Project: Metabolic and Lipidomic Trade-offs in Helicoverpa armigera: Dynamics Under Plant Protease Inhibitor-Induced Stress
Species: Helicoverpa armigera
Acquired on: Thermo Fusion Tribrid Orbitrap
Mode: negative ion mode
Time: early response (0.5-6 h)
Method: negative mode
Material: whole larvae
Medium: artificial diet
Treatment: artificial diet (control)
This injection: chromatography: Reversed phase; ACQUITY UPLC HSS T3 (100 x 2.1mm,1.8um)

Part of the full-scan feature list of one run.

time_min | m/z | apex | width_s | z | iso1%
0.98 | 611.2843 | 3.6e4 | 18 | 1 | 31
0.98 | 353.1968 | 3.4e4 | 18 | 1 | 25
0.98 | 278.0823 | 2.8e4 | 9 | - | -
0.98 | 370.2058 | 2.8e4 | 13 | - | -
0.98 | 447.2154 | 2.6e4 | 13 | - | -
0.98 | 512.2996 | 2.5e4 | 16 | - | -
0.98 | 571.2223 | 2.3e4 | 7 | 1 | 37
0.98 | 447.1664 | 2.3e4 | 13 | - | -
0.98 | 715.5010 | 2.1e4 | 9 | - | -
0.98 | 373.2229 | 1.9e4 | 20 | - | -
0.98 | 511.2680 | 1.8e4 | 9 | - | -
0.98 | 533.1958 | 1.7e4 | 16 | - | -
0.98 | 325.1634 | 1.6e4 | 11 | - | -
0.98 | 428.1508 | 1.6e4 | 13 | - | -
0.98 | 353.2331 | 1.5e4 | 14 | - | -
0.98 | 290.0371 | 1.4e4 | 27 | - | -
0.98 | 574.2723 | 1.3e4 | 11 | - | -
0.98 | 296.1868 | 1.3e4 | 18 | - | -
0.98 | 392.2292 | 1.2e4 | 11 | - | -
0.98 | 617.1572 | 1.1e4 | 13 | - | -
0.98 | 543.2796 | 1.1e4 | 13 | - | -
0.98 | 639.4481 | 1.1e4 | 30 | - | -
0.98 | 713.4852 | 1.0e4 | 13 | - | -
0.98 | 479.2652 | 9.8e3 | 18 | - | -
1.01 | 313.2020 | 4.7e4 | 14 | 1 | 19
1.01 | 545.2426 | 4.3e4 | 20 | 1 | 33
1.01 | 253.1445 | 4.3e4 | 13 | - | -
1.01 | 291.1966 | 3.8e4 | 14 | 1 | 25
1.01 | 540.3291 | 3.2e4 | 11 | - | -
1.01 | 357.2646 | 2.1e4 | 23 | - | -
1.01 | 600.3522 | 2.0e4 | 7 | - | -
1.01 | 281.1758 | 1.9e4 | 18 | - | -
1.01 | 390.2415 | 1.5e4 | 9 | - | -
1.01 | 514.2483 | 1.4e4 | 7 | - | -
1.01 | 470.2756 | 1.2e4 | 14 | - | -
1.01 | 658.2338 | 9.1e3 | 9 | - | -
1.04 | 648.3136 | 2.9e4 | 13 | - | -
1.04 | 513.1719 | 2.2e4 | 16 | - | -
1.04 | 560.2622 | 2.0e4 | 25 | - | -
1.04 | 309.1708 | 1.8e4 | 34 | - | -
1.04 | 373.1786 | 1.7e4 | 11 | - | -
1.04 | 465.2494 | 1.5e4 | 11 | - | -
1.04 | 516.2635 | 1.5e4 | 9 | - | -
1.04 | 392.2575 | 1.4e4 | 13 | - | -
1.04 | 497.0806 | 1.3e4 | 11 | - | -
1.04 | 646.2979 | 1.3e4 | 11 | - | -
1.04 | 532.2333 | 1.2e4 | 9 | - | -
1.04 | 664.2875 | 9.7e3 | 7 | - | -
1.07 | 399.2022 | 7.6e4 | 18 | 1 | 23
1.07 | 471.0619 | 6.8e4 | 11 | 1 | 24
1.07 | 343.2488 | 5.2e4 | 13 | 1 | 18
1.07 | 402.2859 | 4.9e4 | 13 | 1 | 24
1.07 | 374.2449 | 4.0e4 | 11 | - | -
1.07 | 448.2552 | 3.0e4 | 16 | - | -
1.07 | 222.0495 | 1.7e4 | 25 | - | -
1.07 | 271.1915 | 1.7e4 | 20 | - | -
1.07 | 581.3694 | 1.6e4 | 9 | - | -
1.07 | 585.0393 | 1.4e4 | 7 | - | -
1.07 | 339.2174 | 1.3e4 | 27 | - | -
1.07 | 273.2071 | 1.3e4 | 11 | - | -
1.07 | 389.1739 | 1.0e4 | 13 | - | -
1.07 | 489.2037 | 9.3e3 | 7 | - | -
1.10 | 329.0475 | 8.4e4 | 11 | - | -
1.10 | 457.2806 | 8.3e4 | 13 | 1 | 26
1.10 | 550.3135 | 7.9e4 | 9 | 1 | 24
1.10 | 480.2603 | 4.8e4 | 11 | 1 | 22
1.10 | 531.2812 | 3.8e4 | 9 | - | -
1.10 | 659.2607 | 3.8e4 | 16 | 1 | 32
1.10 | 509.2368 | 3.0e4 | 11 | 1 | 28
1.10 | 297.2070 | 2.9e4 | 20 | - | -
1.10 | 493.2895 | 2.2e4 | 13 | - | -
1.10 | 468.8966 | 1.9e4 | 14 | - | -
1.10 | 355.2489 | 1.9e4 | 20 | - | -
1.10 | 513.2710 | 1.8e4 | 9 | - | -
1.10 | 503.2416 | 1.7e4 | 11 | - | -
1.10 | 369.2394 | 1.5e4 | 25 | - | -
1.10 | 761.5059 | 1.4e4 | 18 | - | -
1.10 | 296.1477 | 1.3e4 | 9 | - | -
1.10 | 346.1770 | 1.3e4 | 7 | - | -
1.10 | 515.2863 | 1.1e4 | 7 | - | -
1.10 | 716.3011 | 1.1e4 | 13 | - | -
1.10 | 591.2585 | 1.1e4 | 18 | - | -
1.10 | 441.9857 | 1.1e4 | 13 | - | -
1.10 | 330.0456 | 1.0e4 | 7 | - | -
1.10 | 471.2595 | 9.5e3 | 39 | - | -
1.13 | 555.2268 | 6.8e4 | 13 | 1 | 31
1.13 | 523.1563 | 4.5e4 | 11 | - | -
1.13 | 387.2752 | 4.2e4 | 11 | 1 | 27
1.13 | 477.3068 | 4.1e4 | 14 | 1 | 26
1.13 | 387.2388 | 3.0e4 | 11 | - | -
1.13 | 511.1562 | 2.5e4 | 13 | - | -
1.13 | 463.2314 | 2.5e4 | 11 | - | -
1.13 | 385.2595 | 2.3e4 | 23 | - | -
1.13 | 523.3111 | 2.0e4 | 11 | - | -
1.13 | 383.2437 | 1.6e4 | 32 | - | -
1.13 | 542.3446 | 1.6e4 | 11 | - | -
1.13 | 501.2701 | 1.5e4 | 21 | - | -
1.13 | 689.4272 | 1.3e4 | 9 | - | -
1.13 | 325.2132 | 1.3e4 | 16 | - | -
1.13 | 283.1372 | 1.2e4 | 14 | - | -
1.13 | 489.2584 | 1.2e4 | 13 | - | -
1.13 | 312.0188 | 1.2e4 | 16 | - | -
1.13 | 341.2333 | 1.2e4 | 48 | - | -
1.13 | 497.3124 | 1.2e4 | 28 | - | -
1.13 | 311.2324 | 1.1e4 | 11 | - | -
1.13 | 295.1368 | 1.0e4 | 9 | - | -
1.13 | 653.3183 | 9.4e3 | 9 | - | -
1.13 | 483.2600 | 9.0e3 | 13 | - | -
1.16 | 543.2267 | 7.0e4 | 14 | 1 | 32
1.16 | 351.2175 | 5.3e4 | 9 | - | -
1.16 | 547.2582 | 4.3e4 | 16 | 1 | 39
1.16 | 446.2395 | 4.2e4 | 14 | 1 | 25
1.16 | 450.2707 | 3.4e4 | 11 | - | -
1.16 | 707.4746 | 3.1e4 | 14 | 1 | 49
1.16 | 332.9213 | 1.8e4 | 18 | - | -
1.16 | 499.2545 | 1.8e4 | 21 | - | -
1.16 | 613.2998 | 1.7e4 | 11 | - | -
1.16 | 358.0243 | 1.7e4 | 21 | - | -
1.16 | 361.1630 | 1.6e4 | 9 | - | -
1.16 | 301.1573 | 1.2e4 | 9 | - | -
1.16 | 536.8843 | 1.2e4 | 13 | - | -
1.16 | 426.0116 | 1.2e4 | 16 | - | -
1.16 | 236.1053 | 1.1e4 | 14 | - | -
1.16 | 355.1761 | 1.1e4 | 11 | - | -
1.16 | 265.1808 | 1.0e4 | 12 | - | -
1.16 | 906.5352 | 1.0e4 | 23 | - | -
1.16 | 484.8708 | 9.6e3 | 18 | - | -
1.16 | 472.2914 | 9.5e3 | 11 | - | -
1.16 | 278.1759 | 9.3e3 | 12 | - | -
1.19 | 567.2578 | 5.7e4 | 11 | 1 | 27
1.19 | 299.2227 | 4.0e4 | 13 | - | -
1.19 | 699.5060 | 2.6e4 | 12 | 1 | 37
1.19 | 267.1139 | 2.3e4 | 9 | - | -
1.19 | 311.2100 | 2.0e4 | 18 | - | -
1.19 | 408.9578 | 1.8e4 | 7 | - | -
1.19 | 599.1465 | 1.5e4 | 16 | - | -
1.19 | 499.3278 | 1.3e4 | 25 | - | -
1.19 | 556.2615 | 1.0e4 | 21 | - | -
1.19 | 404.2076 | 9.1e3 | 9 | - | -
1.22 | 447.1975 | 8.6e4 | 20 | 1 | 26
1.22 | 582.3419 | 6.1e4 | 12 | - | -
1.22 | 494.2888 | 4.9e4 | 18 | 1 | 26
1.22 | 410.1402 | 4.5e4 | 19 | - | -
1.22 | 513.0909 | 4.5e4 | 9 | - | -
1.22 | 448.1742 | 4.3e4 | 11 | - | -
1.22 | 395.1842 | 4.2e4 | 16 | - | -
1.22 | 545.1615 | 4.0e4 | 12 | 1 | 31
1.22 | 515.1857 | 3.8e4 | 20 | 1 | 28
1.22 | 475.2103 | 3.7e4 | 9 | - | -
1.22 | 492.2370 | 3.7e4 | 11 | - | -
1.22 | 387.2863 | 3.6e4 | 11 | - | -
1.22 | 463.1716 | 3.0e4 | 14 | - | -
1.22 | 521.2161 | 2.5e4 | 12 | - | -
1.22 | 503.2862 | 2.4e4 | 20 | 1 | 36
1.22 | 531.1590 | 2.3e4 | 16 | - | -
1.22 | 540.2480 | 1.8e4 | 9 | - | -
1.22 | 583.1727 | 1.8e4 | 16 | - | -
1.22 | 369.1813 | 1.7e4 | 21 | - | -
1.22 | 695.4742 | 1.5e4 | 9 | - | -
1.22 | 453.2495 | 1.4e4 | 9 | - | -
1.22 | 389.2545 | 1.4e4 | 28 | - | -
1.22 | 396.2397 | 1.4e4 | 11 | - | -
1.22 | 509.1683 | 1.3e4 | 25 | - | -
1.22 | 488.2742 | 1.3e4 | 9 | - | -
1.22 | 697.4903 | 1.3e4 | 14 | - | -
1.22 | 427.2699 | 1.3e4 | 14 | - | -
1.22 | 655.3340 | 1.2e4 | 14 | - | -
1.22 | 389.2100 | 1.1e4 | 7 | - | -
1.22 | 335.2222 | 1.0e4 | 23 | - | -
1.22 | 295.1913 | 1.0e4 | 46 | - | -
1.22 | 605.4062 | 9.2e3 | 11 | - | -
1.25 | 263.1652 | 6.6e4 | 11 | 1 | 19
1.25 | 559.2612 | 5.5e4 | 16 | - | -
1.25 | 456.1457 | 5.0e4 | 21 | 1 | 24
1.25 | 411.1481 | 5.0e4 | 18 | - | -
1.25 | 624.4564 | 3.3e4 | 18 | - | -
1.25 | 697.4090 | 2.7e4 | 9 | - | -
1.25 | 685.2612 | 2.2e4 | 14 | 1 | 39
1.25 | 575.2353 | 2.2e4 | 11 | - | -
1.25 | 507.2476 | 2.2e4 | 12 | - | -
1.25 | 645.4350 | 2.2e4 | 16 | 1 | 50
1.25 | 470.1949 | 2.2e4 | 9 | - | -
1.25 | 437.2544 | 1.4e4 | 11 | - | -
1.25 | 643.2227 | 1.4e4 | 11 | - | -
1.25 | 379.2247 | 1.3e4 | 16 | - | -
1.25 | 598.3363 | 1.2e4 | 9 | - | -
1.25 | 600.3382 | 1.2e4 | 14 | - | -
1.25 | 649.3986 | 1.2e4 | 16 | - | -
1.25 | 813.2102 | 1.1e4 | 9 | - | -
1.25 | 337.2382 | 1.1e4 | 25 | - | -
1.25 | 713.4232 | 1.1e4 | 14 | - | -
1.25 | 254.1761 | 1.1e4 | 12 | - | -
1.25 | 653.4300 | 1.0e4 | 12 | - | -
1.25 | 437.1686 | 9.9e3 | 21 | - | -
1.25 | 695.2364 | 9.7e3 | 12 | - | -
1.25 | 757.4988 | 9.3e3 | 11 | - | -
1.28 | 729.2487 | 4.4e4 | 16 | 1 | 32
1.28 | 677.2349 | 3.1e4 | 11 | - | -
1.28 | 797.2359 | 2.5e4 | 11 | - | -
1.28 | 423.2732 | 1.9e4 | 12 | - | -
1.28 | 363.2541 | 1.7e4 | 9 | - | -
1.28 | 678.2899 | 1.4e4 | 12 | - | -
1.28 | 396.2002 | 1.3e4 | 16 | - | -
1.28 | 266.1474 | 1.2e4 | 7 | - | -
1.28 | 865.2234 | 1.2e4 | 16 | - | -
1.28 | 553.2446 | 1.1e4 | 7 | - | -
1.28 | 445.2596 | 9.2e3 | 7 | - | -
1.30 | 311.2125 | 5.1e4 | 16 | 1 | 24
1.30 | 357.2281 | 3.4e4 | 16 | - | -
1.30 | 459.2633 | 3.0e4 | 12 | - | -
1.30 | 689.4423 | 2.1e4 | 9 | - | -
1.30 | 469.3174 | 1.9e4 | 35 | - | -
1.30 | 441.1808 | 1.8e4 | 21 | - | -
1.30 | 699.4246 | 1.7e4 | 9 | - | -
1.30 | 564.2342 | 1.7e4 | 14 | - | -
1.30 | 535.3128 | 1.6e4 | 12 | - | -
1.30 | 523.3195 | 1.6e4 | 16 | - | -
1.30 | 481.2453 | 1.6e4 | 11 | - | -
1.30 | 577.3785 | 1.5e4 | 9 | - | -
1.30 | 745.2225 | 1.5e4 | 12 | - | -
1.30 | 309.1534 | 1.4e4 | 18 | - | -
1.30 | 1017.5675 | 1.1e4 | 9 | - | -
1.30 | 583.2699 | 1.1e4 | 9 | - | -
1.30 | 577.1560 | 1.0e4 | 21 | - | -
1.30 | 568.2101 | 9.2e3 | 11 | - | -
1.33 | 623.4530 | 8.0e4 | 19 | - | -
1.33 | 474.2627 | 6.8e4 | 12 | - | -
1.33 | 347.1993 | 5.9e4 | 21 | 1 | 29
1.33 | 579.3941 | 4.7e4 | 9 | 1 | 30
1.33 | 619.2794 | 4.3e4 | 14 | 1 | 23
1.33 | 510.2838 | 4.1e4 | 12 | 1 | 28
1.33 | 333.1352 | 3.8e4 | 12 | - | -
1.33 | 422.2316 | 3.7e4 | 14 | - | -
1.33 | 396.1608 | 3.5e4 | 18 | - | -
1.33 | 608.2220 | 3.4e4 | 14 | 1 | 32
1.33 | 394.1451 | 2.8e4 | 18 | - | -
1.33 | 627.2487 | 2.4e4 | 16 | - | -
1.33 | 505.3020 | 2.2e4 | 19 | - | -
1.33 | 593.3016 | 1.8e4 | 18 | - | -
1.33 | 311.2382 | 1.7e4 | 16 | - | -
1.33 | 641.4645 | 1.6e4 | 35 | - | -
1.33 | 440.1505 | 1.6e4 | 18 | - | -
1.33 | 593.2963 | 1.6e4 | 14 | - | -
1.33 | 586.2400 | 1.6e4 | 16 | - | -
1.33 | 424.2469 | 1.6e4 | 11 | - | -
1.33 | 556.2087 | 1.4e4 | 11 | - | -
1.33 | 701.5215 | 1.4e4 | 11 | - | -
1.33 | 721.4473 | 1.3e4 | 11 | - | -
1.33 | 409.2707 | 1.2e4 | 11 | - | -
1.33 | 609.3831 | 1.2e4 | 9 | - | -
1.33 | 651.2321 | 1.0e4 | 14 | - | -
1.33 | 321.0622 | 9.9e3 | 9 | - | -
1.33 | 294.0564 | 9.4e3 | 7 | - | -
1.36 | 540.2345 | 6.5e4 | 18 | 1 | 23
1.36 | 384.2754 | 5.7e4 | 12 | 1 | 23
1.36 | 647.4508 | 5.2e4 | 14 | 1 | 57
1.36 | 312.0678 | 4.8e4 | 14 | - | -
1.36 | 611.3988 | 4.6e4 | 11 | 1 | 39
1.36 | 376.2340 | 3.9e4 | 11 | - | -
1.36 | 311.2350 | 3.8e4 | 18 | - | -
1.36 | 453.3220 | 3.3e4 | 14 | 1 | 28
1.36 | 398.2547 | 3.1e4 | 16 | - | -
1.36 | 702.4704 | 2.2e4 | 7 | - | -
1.36 | 314.2300 | 2.2e4 | 18 | - | -
1.36 | 929.5014 | 1.9e4 | 9 | - | -
1.36 | 715.4385 | 1.8e4 | 11 | - | -
1.36 | 737.5334 | 1.6e4 | 7 | - | -
1.36 | 581.2732 | 1.6e4 | 14 | - | -
1.36 | 607.4220 | 1.6e4 | 11 | - | -
1.36 | 708.3371 | 1.5e4 | 11 | - | -
1.36 | 437.2670 | 1.5e4 | 16 | - | -
1.36 | 427.2322 | 1.3e4 | 12 | - | -
1.36 | 479.3014 | 1.2e4 | 21 | - | -
1.36 | 555.2577 | 1.0e4 | 16 | - | -
1.39 | 550.2228 | 8.0e4 | 12 | 1 | 32
1.39 | 413.1639 | 6.6e4 | 16 | 1 | 16
1.39 | 365.1402 | 6.2e4 | 12 | 1 | 16
1.39 | 425.2665 | 5.1e4 | 12 | 1 | 25
1.39 | 704.4859 | 5.0e4 | 9 | 1 | 56
1.39 | 472.2468 | 3.7e4 | 18 | 1 | 34
1.39 | 465.1871 | 3.3e4 | 18 | 1 | 37
1.39 | 382.2598 | 2.8e4 | 19 | - | -
1.39 | 532.2681 | 2.5e4 | 11 | - | -
1.39 | 473.2212 | 2.3e4 | 11 | - | -
1.39 | 703.5367 | 2.3e4 | 7 | 1 | 32
1.39 | 621.4371 | 2.2e4 | 14 | - | -
1.39 | 495.2033 | 1.8e4 | 9 | - | -
1.39 | 490.2900 | 1.7e4 | 12 | - | -
1.39 | 549.2741 | 1.6e4 | 11 | - | -
1.39 | 683.2583 | 1.4e4 | 18 | - | -
1.39 | 426.2165 | 1.4e4 | 7 | - | -
1.39 | 411.2153 | 1.4e4 | 9 | - | -
1.39 | 433.1278 | 1.4e4 | 14 | - | -
1.39 | 345.1837 | 1.4e4 | 16 | - | -
1.39 | 468.2368 | 1.3e4 | 14 | - | -
1.39 | 450.2972 | 1.2e4 | 11 | - | -
1.39 | 326.9035 | 1.2e4 | 16 | - | -
1.39 | 608.4256 | 1.2e4 | 7 | - | -
1.39 | 876.4624 | 9.3e3 | 11 | - | -
1.42 | 412.1559 | 6.0e4 | 16 | - | -
1.42 | 397.1995 | 5.1e4 | 18 | 1 | 23
1.42 | 313.2241 | 4.0e4 | 12 | - | -
1.42 | 398.2159 | 2.6e4 | 12 | - | -
1.42 | 272.0357 | 2.4e4 | 12 | - | -
1.42 | 717.4539 | 2.2e4 | 12 | - | -
1.42 | 555.3539 | 2.1e4 | 19 | 1 | 37
1.42 | 313.2203 | 2.0e4 | 14 | - | -
1.42 | 683.5104 | 1.8e4 | 14 | 1 | 51
1.42 | 359.2438 | 1.7e4 | 16 | - | -
1.42 | 311.5984 | 1.6e4 | 11 | - | -
1.42 | 314.8907 | 1.5e4 | 12 | - | -
1.42 | 854.4803 | 1.5e4 | 11 | 1 | 39
1.42 | 394.2961 | 1.4e4 | 14 | - | -
1.42 | 507.1717 | 1.3e4 | 12 | - | -
1.42 | 669.1499 | 1.2e4 | 11 | - | -
1.42 | 676.2094 | 1.2e4 | 19 | - | -
1.45 | 517.2008 | 7.0e4 | 14 | 1 | 25
1.45 | 267.1965 | 5.4e4 | 16 | - | -
1.45 | 371.1969 | 4.6e4 | 14 | 1 | 26
1.45 | 585.1884 | 4.2e4 | 12 | 1 | 24
1.45 | 458.1612 | 2.5e4 | 16 | - | -
1.45 | 560.2992 | 2.4e4 | 18 | - | -
1.45 | 391.2254 | 2.2e4 | 16 | - | -
1.45 | 443.1961 | 2.2e4 | 14 | - | -
1.45 | 377.1945 | 2.1e4 | 16 | - | -
1.45 | 511.1838 | 2.0e4 | 16 | - | -
1.45 | 601.1623 | 1.8e4 | 14 | - | -
1.45 | 439.1843 | 1.5e4 | 16 | - | -
1.45 | 653.1760 | 1.5e4 | 14 | - | -
1.45 | 409.1321 | 1.5e4 | 14 | - | -
1.45 | 579.1714 | 1.4e4 | 14 | - | -
1.45 | 371.2802 | 1.4e4 | 18 | - | -
1.45 | 268.7790 | 1.3e4 | 82 | - | -
1.45 | 558.2769 | 1.3e4 | 14 | - | -
1.45 | 345.2102 | 1.3e4 | 19 | - | -
1.45 | 433.1972 | 1.3e4 | 16 | - | -
1.45 | 436.2816 | 1.2e4 | 12 | - | -
1.45 | 420.2504 | 1.1e4 | 18 | - | -
1.45 | 283.2641 | 1.1e4 | 34 | - | -
1.45 | 785.4418 | 9.8e3 | 11 | - | -
1.48 | 516.2731 | 3.6e4 | 16 | 1 | 23
1.48 | 451.2700 | 3.0e4 | 14 | 1 | 22
1.48 | 533.1745 | 2.5e4 | 14 | - | -
1.48 | 502.2575 | 2.2e4 | 18 | - | -
1.48 | 301.2382 | 1.8e4 | 18 | - | -
1.48 | 454.1299 | 1.7e4 | 18 | - | -
1.48 | 548.2630 | 1.7e4 | 12 | - | -
1.48 | 525.3346 | 1.7e4 | 21 | - | -
1.48 | 506.2518 | 1.6e4 | 16 | - | -
1.48 | 491.2414 | 1.3e4 | 23 | - | -
1.48 | 721.1632 | 1.2e4 | 12 | - | -
1.48 | 647.1585 | 1.2e4 | 12 | - | -
1.48 | 501.1153 | 1.1e4 | 12 | - | -
1.48 | 681.4952 | 9.7e3 | 9 | - | -
1.48 | 369.2644 | 9.4e3 | 14 | - | -
1.51 | 316.9472 | 4.5e4 | 14 | - | -
1.51 | 384.9350 | 3.5e4 | 12 | - | -
1.51 | 248.9603 | 3.4e4 | 12 | - | -
1.51 | 452.9226 | 2.8e4 | 11 | - | -
1.51 | 421.2367 | 2.6e4 | 14 | - | -
1.51 | 529.2474 | 2.3e4 | 11 | 1 | 45
1.51 | 590.3100 | 2.3e4 | 11 | 1 | 30
1.51 | 394.8909 | 1.9e4 | 12 | - | -
1.51 | 497.1768 | 1.8e4 | 11 | - | -
1.51 | 400.9091 | 1.7e4 | 37 | - | -
1.51 | 520.9099 | 1.6e4 | 11 | - | -
1.51 | 462.8790 | 1.4e4 | 11 | - | -
1.51 | 514.8933 | 1.4e4 | 11 | - | -
1.51 | 367.2487 | 1.3e4 | 14 | - | -
1.51 | 450.2624 | 1.2e4 | 19 | - | -
1.51 | 536.8839 | 1.2e4 | 9 | - | -
1.51 | 242.9434 | 1.1e4 | 34 | - | -
1.51 | 454.2809 | 1.0e4 | 11 | - | -
1.51 | 888.5245 | 1.0e4 | 14 | - | -
1.51 | 362.9410 | 9.7e3 | 14 | - | -
1.54 | 403.2254 | 8.8e4 | 12 | 1 | 29
1.54 | 275.1686 | 8.5e4 | 12 | 1 | 15
1.54 | 582.3416 | 8.5e4 | 12 | 1 | 30
1.54 | 448.2469 | 6.8e4 | 12 | 1 | 27
1.54 | 494.2883 | 4.0e4 | 14 | 1 | 24
1.54 | 317.2117 | 3.9e4 | 14 | - | -
1.54 | 604.2881 | 2.8e4 | 16 | - | -
1.54 | 553.3382 | 2.8e4 | 16 | 1 | 31
1.54 | 378.9182 | 2.7e4 | 11 | - | -
1.54 | 386.2910 | 2.6e4 | 12 | - | -
1.54 | 446.9058 | 2.4e4 | 9 | - | -
1.54 | 636.3164 | 1.7e4 | 16 | - | -
1.54 | 310.9316 | 1.6e4 | 14 | - | -
1.54 | 403.0658 | 1.4e4 | 14 | - | -
1.54 | 516.2342 | 1.3e4 | 7 | - | -
1.54 | 275.2016 | 1.2e4 | 11 | - | -
1.54 | 270.7790 | 1.2e4 | 50 | - | -
1.54 | 588.8985 | 1.0e4 | 7 | - | -
1.54 | 582.8808 | 1.0e4 | 7 | - | -
1.57 | 269.2123 | 6.7e4 | 39 | - | -
1.57 | 619.2891 | 5.8e4 | 16 | 1 | 39
1.57 | 493.2895 | 5.4e4 | 9 | - | -
1.57 | 256.1918 | 4.8e4 | 12 | - | -
1.57 | 432.2600 | 3.5e4 | 14 | - | -
1.57 | 430.2445 | 2.2e4 | 16 | - | -
